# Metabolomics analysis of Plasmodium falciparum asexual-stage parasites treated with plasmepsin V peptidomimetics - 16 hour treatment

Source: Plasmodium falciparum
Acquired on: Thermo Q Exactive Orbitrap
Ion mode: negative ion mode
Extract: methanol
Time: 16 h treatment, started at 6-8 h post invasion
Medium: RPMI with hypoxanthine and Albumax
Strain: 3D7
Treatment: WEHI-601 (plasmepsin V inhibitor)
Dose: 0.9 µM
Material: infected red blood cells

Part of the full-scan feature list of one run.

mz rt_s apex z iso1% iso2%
725.620 919 7.4e4 - - -
434.890 919 4.6e4 - - -
436.906 919 4.5e4 - - -
745.597 919 4.5e4 - - -
116.951 920 1.3e5 - - -
790.511 920 5.8e4 - - -
713.601 920 5.5e4 - - -
119.050 920 4.7e4 - - -
113.024 921 8.4e4 - - -
321.131 921 5.3e4 - - -
567.732 921 4.6e4 - - -
420.800 922 6.2e4 - - -
239.863 922 5.9e4 - - -
160.968 922 5.6e4 - - -
252.004 922 4.6e4 - - -
676.643 923 2.2e5 - - -
606.686 923 9.1e4 - - -
888.468 923 8.0e4 - - -
607.685 923 7.6e4 1 24 -
587.707 923 7.4e4 - - -
806.599 923 5.4e4 - - -
347.040 923 2.7e5 1 20 -
487.751 923 9.0e4 - - -
384.996 923 7.6e4 - - -
794.578 923 5.6e4 - - -
444.816 923 5.5e4 - - -
786.624 923 4.8e4 - - -
570.651 924 5.8e4 - - -
856.578 924 4.6e4 - - -
506.729 925 1.1e5 - - -
475.730 925 6.4e4 - - -
236.836 925 5.6e4 - - -
756.622 925 4.9e4 - - -
307.115 926 1.4e5 - - -
160.935 926 9.0e4 - - -
116.967 926 8.8e4 - - -
160.960 926 8.7e4 - - -
655.666 926 8.4e4 - - -
713.600 926 7.5e4 - - -
160.931 926 5.6e4 - - -
244.903 927 1.8e5 - - -
344.859 927 1.2e5 - - -
267.039 927 9.6e4 - - -
526.361 927 9.1e4 - - -
687.665 927 6.1e4 1 64 -
898.601 927 5.9e4 - - -
626.664 927 5.9e4 - - -
988.423 927 4.7e4 - - -
526.706 928 5.5e4 - - -
639.687 928 4.8e4 - - -
912.512 928 4.8e4 - - -
460.818 928 4.3e4 - - -
116.968 929 1.3e5 - - -
160.964 929 1.0e5 - - -
618.710 929 5.4e4 - - -
134.970 930 1.0e5 - - -
852.512 930 8.0e4 - - -
874.558 930 7.9e4 - - -
236.886 930 7.6e4 - - -
952.467 930 5.9e4 - - -
478.726 930 5.2e4 - - -
179.930 930 4.4e4 - - -
117.019 931 2.3e5 - - -
776.599 931 1.1e5 - - -
586.709 931 8.4e4 - - -
171.041 931 8.1e4 - - -
378.770 931 8.0e4 - - -
752.554 931 7.9e4 - - -
116.946 932 1.5e5 - - -
160.928 932 1.1e5 - - -
116.953 932 1.1e5 - - -
116.976 932 1.0e5 - - -
625.665 932 9.3e4 - - -
600.729 932 8.3e4 - - -
850.514 932 8.2e4 - - -
160.976 932 7.6e4 - - -
458.754 932 4.5e4 - - -
163.951 932 4.4e4 - - -
476.728 933 2.2e5 - - -
199.909 933 1.4e5 - - -
555.709 933 9.3e4 - - -
362.861 933 7.5e4 - - -
266.010 933 7.0e4 - - -
557.708 933 6.1e4 - - -
189.052 933 4.8e4 - - -
598.731 934 1.9e5 - - -
138.942 934 1.5e5 - - -
256.870 934 1.5e5 - - -
437.777 934 1.0e5 - - -
141.974 934 9.2e4 - - -
184.986 934 8.5e4 - - -
140.979 934 5.5e4 - - -
402.815 934 4.6e4 - - -
320.844 935 8.1e4 - - -
700.687 935 5.9e4 - - -
900.600 935 4.5e4 - - -
177.968 935 4.4e4 - - -
974.515 935 4.3e4 - - -
237.865 936 2.7e5 - - -
131.083 936 1.5e5 - - -
838.601 936 8.9e4 - - -
334.126 936 8.2e4 - - -
239.968 936 6.6e4 - - -
640.684 936 5.6e4 - - -
912.512 936 4.8e4 - - -
556.372 937 2.5e5 - - -
432.738 937 2.3e5 - - -
612.643 937 2.2e5 - - -
576.685 937 1.7e5 - - -
812.557 937 1.2e5 - - -
836.604 937 1.2e5 - - -
706.644 937 1.1e5 - - -
197.958 937 1.0e5 - - -
276.066 937 8.2e4 - - -
594.663 937 6.3e4 - - -
800.644 937 5.8e4 - - -
233.934 937 5.8e4 - - -
788.512 937 5.6e4 - - -
315.880 937 5.3e4 - - -
716.596 937 5.1e4 - - -
381.858 937 4.8e4 - - -
783.547 937 4.5e4 - - -
140.012 938 2.6e5 - - -
212.044 938 1.1e5 - - -
750.556 938 9.8e4 - - -
330.204 938 9.1e4 - - -
358.800 938 7.8e4 - - -
950.472 938 4.6e4 - - -
160.002 939 2.5e5 - - -
177.931 939 2.5e5 - - -
736.645 939 2.0e5 - - -
240.857 939 1.5e5 - - -
500.772 939 1.3e5 - - -
605.686 939 1.0e5 - - -
698.690 939 9.6e4 - - -
486.752 939 9.6e4 - - -
141.991 939 8.8e4 - - -
279.904 939 8.8e4 - - -
379.860 939 8.2e4 - - -
479.816 939 7.1e4 - - -
160.931 939 6.3e4 - - -
678.641 939 5.6e4 - - -
441.860 939 5.0e4 - - -
914.513 939 5.0e4 - - -
218.914 940 2.4e5 - - -
116.968 940 1.3e5 - - -
174.924 940 1.1e5 - - -
782.544 940 9.9e4 - - -
652.596 940 9.3e4 - - -
557.375 940 9.0e4 - - -
241.948 940 7.0e4 - - -
936.556 940 4.9e4 - - -
247.034 941 1.8e5 - - -
98.949 941 1.6e5 - - -
814.554 941 9.0e4 - - -
341.904 941 5.8e4 - - -
926.424 941 4.8e4 - - -
579.773 941 4.7e4 - - -
538.728 942 2.8e5 - - -
242.895 942 2.0e5 - - -
656.664 942 1.2e5 1 52 36
798.645 942 9.5e4 - - -
639.688 942 5.8e4 - - -
152.535 942 4.5e4 - - -
229.012 943 1.8e5 - - -
714.598 943 1.5e5 - - -
650.598 943 1.4e5 - - -
738.643 943 1.4e5 - - -
116.944 943 1.4e5 - - -
525.706 943 1.1e5 - - -
556.708 943 1.1e5 - - -
624.666 943 1.0e5 - - -
540.727 943 6.9e4 - - -
236.820 943 6.1e4 - - -
375.777 943 6.0e4 - - -
786.622 943 4.5e4 - - -
856.577 943 4.4e4 - - -
505.729 944 1.0e5 - - -
276.854 944 9.2e4 - - -
455.752 944 7.2e4 - - -
644.642 944 6.3e4 - - -
705.646 944 5.9e4 - - -
686.667 944 5.6e4 - - -
938.555 944 4.9e4 - - -
614.641 945 1.4e5 - - -
537.730 945 1.2e5 - - -
575.686 945 1.1e5 - - -
524.708 945 1.0e5 - - -
637.688 945 1.0e5 - - -
269.088 945 8.8e4 - - -
825.577 945 5.0e4 1 62 -
713.600 945 4.9e4 - - -
744.600 945 4.7e4 - - -
837.602 945 4.5e4 - - -
179.056 945 4.5e4 - - -
724.625 946 6.7e4 - - -
890.467 946 6.0e4 - - -
976.513 946 5.8e4 - - -
483.185 946 5.3e4 - - -
217.920 946 5.1e4 - - -
